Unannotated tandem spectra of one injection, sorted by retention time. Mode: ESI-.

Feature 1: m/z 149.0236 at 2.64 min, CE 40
ms2:
- [62.379, 100]
- [92.520, 70]

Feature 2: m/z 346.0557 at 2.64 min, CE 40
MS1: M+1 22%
ms2:
- [78.958, 100]
- [96.969, 28]
- [134.048, 15]
- [220.099, 32]
- [220.125, 52]
- [301.001, 17]
- [346.058, 69]

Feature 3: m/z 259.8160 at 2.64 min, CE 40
ms2:
- [56.020, 12]
- [91.931, 13]
- [119.049, 74]
- [122.900, 13]
- [128.035, 47]
- [163.041, 22]
- [180.065, 94]
- [199.009, 48]
- [215.003, 15]
- [216.918, 21]
- [216.967, 25]
- [221.842, 100]
- [223.841, 50]
- [259.818, 21]

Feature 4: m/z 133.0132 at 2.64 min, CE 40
ms2:
- [52.763, 65]
- [62.375, 100]
- [64.625, 66]
- [81.195, 66]
- [83.311, 62]
- [98.527, 71]
- [105.253, 70]

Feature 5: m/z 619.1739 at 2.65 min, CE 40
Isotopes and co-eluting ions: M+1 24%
ms2:
- [79.063, 15]
- [115.004, 20]
- [300.997, 100]
- [313.729, 16]

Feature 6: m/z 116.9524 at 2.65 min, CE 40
ms2:
- [58.268, 91]
- [69.598, 91]
- [71.209, 100]
- [78.980, 85]

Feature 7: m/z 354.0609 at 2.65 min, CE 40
ms2:
- [215.153, 52]
- [215.192, 100]
- [215.199, 86]
- [262.951, 34]

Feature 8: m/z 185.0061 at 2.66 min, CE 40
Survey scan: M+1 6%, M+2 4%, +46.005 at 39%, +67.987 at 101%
ms2:
- [57.975, 5]
- [73.028, 33]
- [99.009, 4]
- [116.929, 2]
- [117.018, 100]
- [121.011, 2]
- [131.020, 3]
- [140.901, 5]
- [140.945, 2]
- [141.093, 3]
- [156.894, 6]
- [156.999, 13]
- [159.016, 4]
- [185.005, 3]

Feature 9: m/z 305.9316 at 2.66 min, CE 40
ms2:
- [98.001, 100]
- [98.904, 35]
- [120.961, 29]
- [122.879, 34]
- [128.035, 61]
- [143.047, 80]
- [159.107, 40]
- [239.274, 37]
- [272.091, 49]
- [300.981, 63]

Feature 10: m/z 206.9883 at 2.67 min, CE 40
ms2:
- [73.029, 4]
- [75.002, 8]
- [92.995, 3]
- [118.992, 38]
- [122.894, 2]
- [139.000, 100]
- [161.045, 14]
- [162.924, 13]
- [162.959, 2]
- [162.982, 63]
- [163.000, 10]
- [192.045, 2]
- [206.991, 20]

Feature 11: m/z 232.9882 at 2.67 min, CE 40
ms2:
- [96.960, 10]
- [96.969, 17]
- [140.879, 11]
- [145.008, 56]
- [164.928, 16]
- [188.942, 11]
- [188.998, 73]
- [214.915, 24]
- [232.987, 100]

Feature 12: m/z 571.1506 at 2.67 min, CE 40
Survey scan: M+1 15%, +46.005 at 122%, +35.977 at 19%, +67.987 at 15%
ms2:
- [60.071, 71]
- [77.104, 66]
- [179.059, 86]
- [256.727, 67]
- [300.997, 86]
- [356.264, 71]
- [485.311, 70]
- [503.170, 100]

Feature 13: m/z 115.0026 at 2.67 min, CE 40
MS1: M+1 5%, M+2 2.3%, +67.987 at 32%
ms2:
- [51.377, 96]
- [57.165, 99]
- [61.211, 91]
- [62.775, 100]
- [65.908, 92]
- [111.564, 87]

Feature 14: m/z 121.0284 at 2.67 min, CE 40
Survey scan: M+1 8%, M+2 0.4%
ms2:
- [56.346, 7]
- [58.848, 8]
- [62.036, 7]
- [98.017, 8]
- [121.028, 100]

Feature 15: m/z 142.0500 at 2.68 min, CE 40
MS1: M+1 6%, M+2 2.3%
ms2:
- [53.048, 64]
- [60.672, 62]
- [62.380, 100]
- [73.439, 64]
- [73.959, 69]
- [82.845, 65]

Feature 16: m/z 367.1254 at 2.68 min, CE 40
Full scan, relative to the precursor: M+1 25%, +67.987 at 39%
ms2:
- [215.907, 34]
- [215.933, 100]
- [245.830, 11]
- [300.992, 35]

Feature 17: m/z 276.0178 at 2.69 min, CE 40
ms2:
- [102.948, 36]
- [160.842, 34]
- [164.034, 42]
- [186.022, 100]
- [217.863, 78]
- [217.889, 37]
- [232.024, 36]
- [248.025, 35]

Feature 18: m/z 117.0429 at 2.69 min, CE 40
ms2:
- [50.228, 72]
- [61.923, 89]
- [73.029, 100]
- [80.667, 82]
- [82.500, 86]
- [86.035, 75]

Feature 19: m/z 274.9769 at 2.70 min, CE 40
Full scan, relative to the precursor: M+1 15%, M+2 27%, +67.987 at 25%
ms2:
- [85.916, 10]
- [139.000, 100]
- [196.765, 13]
- [206.989, 83]
- [218.054, 20]
- [218.080, 68]
- [261.142, 12]

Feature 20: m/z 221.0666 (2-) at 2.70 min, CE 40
ms2:
- [55.852, 15]
- [59.013, 34]
- [62.374, 15]
- [71.013, 23]
- [92.995, 31]
- [113.002, 20]
- [174.920, 32]
- [192.929, 81]
- [206.024, 17]
- [217.814, 100]
- [221.069, 50]
- [300.975, 23]
- [301.008, 19]
- [416.093, 14]

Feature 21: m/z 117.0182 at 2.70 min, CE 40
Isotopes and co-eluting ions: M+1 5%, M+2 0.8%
ms2:
- [50.265, 57]
- [51.282, 62]
- [54.836, 53]
- [56.541, 61]
- [59.730, 60]
- [62.383, 100]
- [82.546, 59]
- [97.013, 55]

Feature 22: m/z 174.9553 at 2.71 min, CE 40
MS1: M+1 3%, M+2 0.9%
ms2:
- [73.028, 2]
- [117.018, 9]
- [118.965, 31]
- [146.960, 100]
- [160.976, 2]
- [174.955, 16]

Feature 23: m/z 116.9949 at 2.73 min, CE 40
ms2:
- [57.910, 70]
- [62.411, 100]
- [69.151, 60]
- [73.029, 92]
- [74.778, 72]
- [77.475, 71]
- [93.311, 68]

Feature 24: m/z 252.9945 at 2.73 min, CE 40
ms2:
- [71.013, 49]
- [96.959, 76]
- [97.025, 43]
- [104.857, 43]
- [115.004, 96]
- [117.019, 83]
- [139.002, 96]
- [152.917, 41]
- [157.000, 53]
- [184.995, 100]

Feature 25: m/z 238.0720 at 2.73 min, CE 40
ms2:
- [80.930, 9]
- [118.022, 11]
- [138.057, 38]
- [163.041, 15]
- [180.068, 46]
- [193.909, 12]
- [194.083, 25]
- [238.071, 100]

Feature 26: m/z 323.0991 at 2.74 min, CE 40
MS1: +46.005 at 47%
ms2:
- [78.959, 91]
- [89.024, 71]
- [96.969, 86]
- [207.820, 61]
- [252.048, 61]
- [300.974, 71]
- [301.007, 97]
- [323.101, 100]

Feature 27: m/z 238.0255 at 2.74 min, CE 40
ms2:
- [72.001, 9]
- [114.056, 9]
- [138.056, 22]
- [180.066, 49]
- [193.912, 9]
- [194.085, 28]
- [201.960, 12]
- [215.888, 100]
- [238.027, 21]

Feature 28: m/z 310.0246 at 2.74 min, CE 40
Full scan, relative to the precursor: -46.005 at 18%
ms2:
- [135.146, 11]
- [216.267, 100]
- [264.022, 48]
- [300.991, 22]

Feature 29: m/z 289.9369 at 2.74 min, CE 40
ms2:
- [62.387, 19]
- [73.905, 13]
- [75.833, 11]
- [81.537, 12]
- [175.440, 13]
- [216.551, 26]
- [216.577, 100]
- [246.655, 15]

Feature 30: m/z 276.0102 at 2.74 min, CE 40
ms2:
- [102.948, 14]
- [103.920, 13]
- [130.073, 12]
- [164.034, 38]
- [186.022, 100]
- [232.027, 12]
- [248.026, 48]

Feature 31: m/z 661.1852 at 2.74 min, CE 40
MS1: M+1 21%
ms2:
- [62.375, 18]
- [73.919, 13]
- [77.764, 14]
- [217.638, 26]
- [217.663, 100]
- [301.001, 24]
- [558.327, 15]

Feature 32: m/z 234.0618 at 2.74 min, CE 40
ms2:
- [71.088, 76]
- [94.883, 71]
- [103.920, 91]
- [118.050, 100]
- [130.088, 86]
- [231.054, 86]

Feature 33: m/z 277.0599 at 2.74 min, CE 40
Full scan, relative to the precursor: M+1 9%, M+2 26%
ms2:
- [93.124, 29]
- [109.089, 33]
- [115.003, 41]
- [139.001, 42]
- [177.147, 33]
- [221.045, 74]
- [221.072, 100]

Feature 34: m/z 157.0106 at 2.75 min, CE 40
ms2:
- [88.987, 5]
- [89.023, 100]
- [93.015, 5]
- [96.960, 8]
- [96.969, 6]
- [97.003, 16]
- [113.025, 4]
- [113.061, 4]
- [114.030, 17]
- [127.004, 8]
- [128.901, 6]
- [129.005, 4]
- [131.020, 5]
- [157.014, 12]

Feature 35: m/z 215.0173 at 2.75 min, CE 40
ms2:
- [71.013, 66]
- [75.008, 38]
- [97.065, 46]
- [109.065, 40]
- [117.019, 100]
- [126.912, 73]
- [126.948, 37]
- [132.917, 57]
- [147.031, 85]
- [147.066, 55]
- [170.903, 44]
- [170.958, 41]
- [171.079, 37]
- [196.988, 45]

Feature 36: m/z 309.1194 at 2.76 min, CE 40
ms2:
- [130.843, 11]
- [145.103, 12]
- [146.083, 34]
- [204.218, 11]
- [216.151, 11]
- [216.172, 100]
- [217.120, 11]
- [217.858, 14]
- [300.979, 26]
- [301.015, 14]
- [309.118, 72]

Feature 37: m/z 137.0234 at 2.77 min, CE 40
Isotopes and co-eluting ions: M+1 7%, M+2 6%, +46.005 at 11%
ms2:
- [54.114, 85]
- [54.231, 100]
- [56.672, 75]
- [58.709, 79]
- [62.381, 87]
- [70.607, 87]
- [71.908, 80]
- [76.707, 83]
- [83.813, 78]
- [87.999, 75]

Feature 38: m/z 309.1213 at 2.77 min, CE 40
ms2:
- [59.013, 14]
- [85.979, 12]
- [139.001, 12]
- [146.083, 46]
- [207.185, 13]
- [217.120, 22]
- [300.966, 19]
- [301.008, 56]
- [309.117, 100]

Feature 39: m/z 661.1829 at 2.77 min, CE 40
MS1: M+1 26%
ms2:
- [55.796, 10]
- [62.378, 18]
- [65.323, 12]
- [65.765, 13]
- [66.542, 12]
- [73.574, 12]
- [217.397, 100]
- [300.995, 31]
- [376.374, 15]

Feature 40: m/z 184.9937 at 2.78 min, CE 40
ms2:
- [57.975, 4]
- [73.028, 30]
- [99.008, 4]
- [117.018, 100]
- [131.021, 3]
- [140.899, 4]
- [140.945, 3]
- [156.894, 3]
- [156.999, 10]
- [159.015, 2]
- [184.996, 3]

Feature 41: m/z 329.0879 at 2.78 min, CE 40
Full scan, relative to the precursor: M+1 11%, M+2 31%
ms2:
- [122.037, 25]
- [167.035, 26]
- [178.800, 22]
- [219.243, 100]
- [300.998, 29]

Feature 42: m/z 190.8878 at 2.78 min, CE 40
ms2:
- [57.033, 5]
- [58.958, 4]
- [67.018, 2]
- [85.028, 21]
- [87.008, 34]
- [87.924, 7]
- [102.948, 48]
- [111.008, 100]
- [129.018, 8]
- [146.898, 3]
- [146.938, 21]
- [162.892, 5]
- [170.987, 3]
- [173.008, 4]

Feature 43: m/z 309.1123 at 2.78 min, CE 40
ms2:
- [59.013, 25]
- [146.081, 62]
- [300.993, 41]
- [309.116, 100]

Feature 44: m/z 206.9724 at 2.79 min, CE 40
ms2:
- [73.029, 4]
- [75.002, 7]
- [118.992, 32]
- [139.000, 100]
- [161.045, 9]
- [162.925, 9]
- [162.984, 45]
- [163.000, 10]
- [206.974, 17]

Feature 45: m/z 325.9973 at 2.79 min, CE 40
ms2:
- [63.071, 11]
- [64.002, 10]
- [96.994, 10]
- [117.020, 33]
- [139.002, 12]
- [189.999, 14]
- [215.750, 28]
- [215.775, 100]
- [251.999, 17]
- [279.994, 14]
- [294.270, 17]
- [300.994, 38]

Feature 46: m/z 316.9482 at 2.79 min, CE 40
ms2:
- [58.072, 20]
- [96.992, 26]
- [112.985, 47]
- [139.001, 53]
- [139.184, 21]
- [222.190, 24]
- [239.085, 25]
- [300.987, 100]
- [301.022, 27]

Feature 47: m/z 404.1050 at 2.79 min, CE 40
ms2:
- [61.987, 100]
- [97.040, 24]
- [194.001, 19]
- [301.006, 44]
- [358.323, 20]

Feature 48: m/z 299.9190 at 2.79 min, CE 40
ms2:
- [96.960, 12]
- [96.969, 14]
- [127.068, 11]
- [216.040, 100]
- [231.933, 16]

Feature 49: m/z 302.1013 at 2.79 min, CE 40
ms2:
- [181.898, 70]
- [216.049, 82]
- [242.083, 100]

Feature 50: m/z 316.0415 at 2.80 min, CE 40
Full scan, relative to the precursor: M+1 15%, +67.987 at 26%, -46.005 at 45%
ms2:
- [180.067, 40]
- [219.849, 24]
- [248.055, 33]
- [300.980, 100]
- [301.022, 38]

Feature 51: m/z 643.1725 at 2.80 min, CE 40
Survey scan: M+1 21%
ms2:
- [167.914, 21]
- [218.033, 100]
- [218.059, 35]
- [300.982, 39]
- [443.916, 20]

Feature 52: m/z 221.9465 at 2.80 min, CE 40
ms2:
- [64.935, 79]
- [108.018, 91]
- [126.019, 100]
- [164.033, 95]

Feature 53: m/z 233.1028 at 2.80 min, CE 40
ms2:
- [71.051, 8]
- [96.960, 8]
- [96.969, 10]
- [145.008, 79]
- [164.928, 17]
- [164.959, 9]
- [188.998, 100]
- [214.916, 27]
- [233.105, 19]

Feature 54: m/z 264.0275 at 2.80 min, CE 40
ms2:
- [80.910, 35]
- [134.941, 32]
- [180.068, 100]
- [203.069, 33]
- [209.014, 34]
- [226.740, 31]

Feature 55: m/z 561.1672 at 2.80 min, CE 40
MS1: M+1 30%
ms2:
- [132.036, 97]
- [262.165, 90]
- [301.007, 100]

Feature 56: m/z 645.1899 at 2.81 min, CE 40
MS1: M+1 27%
ms2:
- [68.927, 28]
- [147.904, 31]
- [165.960, 35]
- [300.988, 100]
- [330.753, 34]

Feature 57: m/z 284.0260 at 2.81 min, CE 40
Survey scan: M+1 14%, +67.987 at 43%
ms2:
- [96.960, 26]
- [98.956, 33]
- [114.951, 54]
- [142.052, 36]
- [142.947, 43]
- [159.036, 22]
- [228.038, 32]
- [256.035, 100]

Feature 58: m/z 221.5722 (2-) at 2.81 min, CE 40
ms2:
- [50.421, 11]
- [59.013, 11]
- [62.396, 10]
- [71.013, 10]
- [85.029, 10]
- [92.995, 16]
- [95.495, 10]
- [113.024, 15]
- [174.920, 16]
- [190.999, 12]
- [192.928, 44]
- [206.024, 19]
- [215.764, 100]
- [300.989, 27]

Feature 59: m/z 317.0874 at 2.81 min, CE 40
ms2:
- [112.985, 46]
- [117.018, 27]
- [139.002, 89]
- [173.840, 24]
- [300.966, 45]
- [301.007, 100]
- [317.086, 30]

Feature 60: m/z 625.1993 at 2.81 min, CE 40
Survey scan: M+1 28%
ms2:
- [79.063, 79]
- [300.997, 100]
- [372.812, 75]
- [598.985, 77]

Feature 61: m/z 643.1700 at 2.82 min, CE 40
ms2:
- [55.084, 9]
- [74.095, 9]
- [162.121, 9]
- [164.807, 9]
- [215.871, 100]
- [271.983, 9]
- [301.005, 20]

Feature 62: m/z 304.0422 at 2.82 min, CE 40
ms2:
- [100.040, 34]
- [139.002, 46]
- [142.052, 53]
- [181.916, 18]
- [217.005, 48]
- [217.032, 100]
- [301.003, 40]
- [304.046, 36]

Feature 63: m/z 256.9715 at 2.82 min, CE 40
ms2:
- [73.028, 30]
- [99.009, 3]
- [116.928, 4]
- [117.018, 100]
- [122.970, 4]
- [128.036, 3]
- [138.965, 6]
- [154.960, 5]
- [166.959, 10]
- [182.954, 11]
- [210.949, 29]
- [220.246, 7]
- [228.963, 8]
- [256.974, 7]

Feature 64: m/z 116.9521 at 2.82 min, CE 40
ms2:
- [56.209, 60]
- [62.395, 77]
- [62.398, 100]
- [73.029, 91]
- [94.353, 66]
- [95.827, 71]

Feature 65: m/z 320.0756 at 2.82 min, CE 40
ms2:
- [117.019, 100]
- [124.960, 39]
- [143.047, 36]
- [254.080, 41]
- [278.932, 42]
- [300.991, 77]
- [303.159, 44]
- [314.696, 36]

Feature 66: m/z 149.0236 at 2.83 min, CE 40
ms2:
- [62.469, 100]
- [73.194, 58]
- [83.297, 52]
- [113.590, 60]

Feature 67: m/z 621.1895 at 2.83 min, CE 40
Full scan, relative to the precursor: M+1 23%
ms2:
- [131.033, 37]
- [292.900, 48]
- [301.000, 100]
- [432.194, 54]
- [485.160, 46]

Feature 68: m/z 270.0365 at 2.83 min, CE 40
ms2:
- [117.019, 13]
- [130.126, 7]
- [202.048, 34]
- [214.823, 100]

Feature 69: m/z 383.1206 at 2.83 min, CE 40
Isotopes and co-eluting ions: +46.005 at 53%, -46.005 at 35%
ms2:
- [115.882, 14]
- [134.047, 65]
- [153.938, 17]
- [161.048, 20]
- [180.068, 23]
- [193.240, 15]
- [215.760, 100]
- [300.978, 34]
- [301.011, 21]
- [383.124, 43]

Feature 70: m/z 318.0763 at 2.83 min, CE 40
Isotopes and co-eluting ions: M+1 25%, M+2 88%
ms2:
- [50.019, 28]
- [82.992, 27]
- [120.926, 30]
- [128.035, 100]
- [143.047, 27]
- [193.042, 29]
- [300.979, 31]
- [318.080, 54]

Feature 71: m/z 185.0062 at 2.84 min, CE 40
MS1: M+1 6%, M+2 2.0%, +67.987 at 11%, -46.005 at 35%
ms2:
- [57.975, 5]
- [73.028, 30]
- [99.007, 5]
- [117.018, 100]
- [131.021, 3]
- [140.900, 3]
- [156.894, 4]
- [156.999, 13]
- [159.014, 4]
- [185.008, 4]

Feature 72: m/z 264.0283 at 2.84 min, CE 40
ms2:
- [180.068, 100]
- [251.011, 25]

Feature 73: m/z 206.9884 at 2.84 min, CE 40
ms2:
- [73.029, 3]
- [75.002, 7]
- [118.992, 30]
- [139.000, 100]
- [161.045, 8]
- [162.925, 10]
- [162.984, 47]
- [163.000, 10]
- [206.991, 18]

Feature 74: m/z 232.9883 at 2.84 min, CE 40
ms2:
- [96.969, 18]
- [136.933, 13]
- [145.008, 71]
- [164.927, 19]
- [188.998, 98]
- [214.917, 30]
- [232.988, 100]

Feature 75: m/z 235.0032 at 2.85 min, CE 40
ms2:
- [117.019, 100]
- [173.070, 98]

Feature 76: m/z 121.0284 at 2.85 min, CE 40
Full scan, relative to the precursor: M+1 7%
ms2:
- [52.689, 7]
- [52.869, 6]
- [58.913, 6]
- [121.028, 100]

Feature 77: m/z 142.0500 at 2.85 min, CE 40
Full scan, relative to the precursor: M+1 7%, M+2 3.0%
ms2:
- [65.968, 82]
- [75.031, 80]
- [87.005, 85]
- [96.980, 75]
- [98.901, 100]
- [98.932, 91]
- [99.014, 90]
- [107.885, 78]
- [127.069, 81]
- [133.047, 80]

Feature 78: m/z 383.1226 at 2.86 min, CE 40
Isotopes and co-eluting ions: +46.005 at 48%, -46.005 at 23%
ms2:
- [53.955, 14]
- [71.013, 16]
- [134.047, 33]
- [162.118, 14]
- [169.111, 17]
- [180.068, 40]
- [202.051, 29]
- [215.966, 55]
- [215.993, 100]
- [300.976, 28]
- [383.125, 39]

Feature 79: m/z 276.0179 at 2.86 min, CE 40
ms2:
- [102.948, 22]
- [103.851, 14]
- [164.033, 32]
- [186.022, 100]
- [230.014, 20]
- [232.025, 29]
- [248.026, 61]

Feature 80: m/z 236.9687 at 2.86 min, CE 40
ms2:
- [73.028, 33]
- [96.959, 96]
- [104.996, 10]
- [115.004, 10]
- [117.018, 100]
- [120.996, 11]
- [132.991, 13]
- [141.006, 7]
- [143.891, 6]
- [152.997, 11]
- [217.871, 54]
- [236.970, 14]

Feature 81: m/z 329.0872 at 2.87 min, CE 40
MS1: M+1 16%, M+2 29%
ms2:
- [59.013, 20]
- [61.987, 15]
- [101.024, 15]
- [167.036, 18]
- [192.892, 14]
- [202.950, 18]
- [215.908, 58]
- [215.935, 100]
- [232.150, 18]
- [300.979, 39]
- [301.013, 17]

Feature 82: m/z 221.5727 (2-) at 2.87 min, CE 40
ms2:
- [59.013, 18]
- [62.381, 20]
- [89.631, 16]
- [92.995, 20]
- [93.047, 13]
- [96.367, 13]
- [101.024, 18]
- [131.036, 13]
- [174.919, 38]
- [192.929, 59]
- [206.023, 20]
- [217.002, 100]
- [246.751, 13]
- [300.994, 39]

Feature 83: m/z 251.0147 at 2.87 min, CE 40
ms2:
- [85.872, 53]
- [139.003, 73]
- [149.050, 44]
- [183.029, 100]
- [194.928, 65]
- [207.071, 44]
- [217.152, 59]
- [217.168, 62]
- [222.931, 58]
- [251.017, 99]

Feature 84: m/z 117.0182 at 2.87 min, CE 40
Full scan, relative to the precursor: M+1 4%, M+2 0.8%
ms2:
- [57.065, 45]
- [62.394, 100]
- [67.350, 46]
- [113.606, 55]

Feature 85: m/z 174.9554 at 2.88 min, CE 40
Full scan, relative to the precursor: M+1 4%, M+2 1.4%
ms2:
- [73.028, 2]
- [117.018, 8]
- [118.965, 32]
- [146.960, 100]
- [174.955, 17]

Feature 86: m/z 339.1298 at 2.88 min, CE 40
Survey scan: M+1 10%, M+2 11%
ms2:
- [58.918, 8]
- [59.013, 32]
- [71.013, 11]
- [89.024, 24]
- [101.024, 14]
- [115.919, 8]
- [219.158, 46]
- [339.130, 100]

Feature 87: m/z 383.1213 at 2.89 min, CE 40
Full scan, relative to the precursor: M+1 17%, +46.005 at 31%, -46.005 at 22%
ms2:
- [134.046, 16]
- [163.041, 25]
- [180.068, 52]
- [214.959, 100]
- [214.986, 74]
- [300.986, 48]
- [307.850, 14]
- [367.801, 15]
- [383.126, 48]

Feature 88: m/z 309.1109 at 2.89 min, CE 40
ms2:
- [59.013, 13]
- [107.126, 12]
- [146.081, 71]
- [300.997, 38]
- [309.115, 100]

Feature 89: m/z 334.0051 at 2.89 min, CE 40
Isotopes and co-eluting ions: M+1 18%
ms2:
- [61.922, 36]
- [143.177, 41]
- [267.022, 39]
- [300.998, 62]
- [306.013, 100]

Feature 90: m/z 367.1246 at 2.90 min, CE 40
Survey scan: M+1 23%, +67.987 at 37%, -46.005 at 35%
ms2:
- [209.213, 24]
- [220.105, 100]
- [249.065, 30]
- [348.906, 32]
- [367.129, 63]

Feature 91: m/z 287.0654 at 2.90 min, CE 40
ms2:
- [57.065, 22]
- [104.079, 18]
- [117.019, 26]
- [157.078, 58]
- [183.095, 22]
- [218.986, 26]
- [219.079, 42]
- [241.083, 100]
- [276.776, 20]

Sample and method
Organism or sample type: Triticum aestivum
Acquired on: Thermo Q Exactive HF-X Orbitrap
Sample: strain: Zhoumai 22; material: grain; method: negative polarity, C18; extract: 80% methanol; cultivar: ZM22; sample source: wheat grains
Title: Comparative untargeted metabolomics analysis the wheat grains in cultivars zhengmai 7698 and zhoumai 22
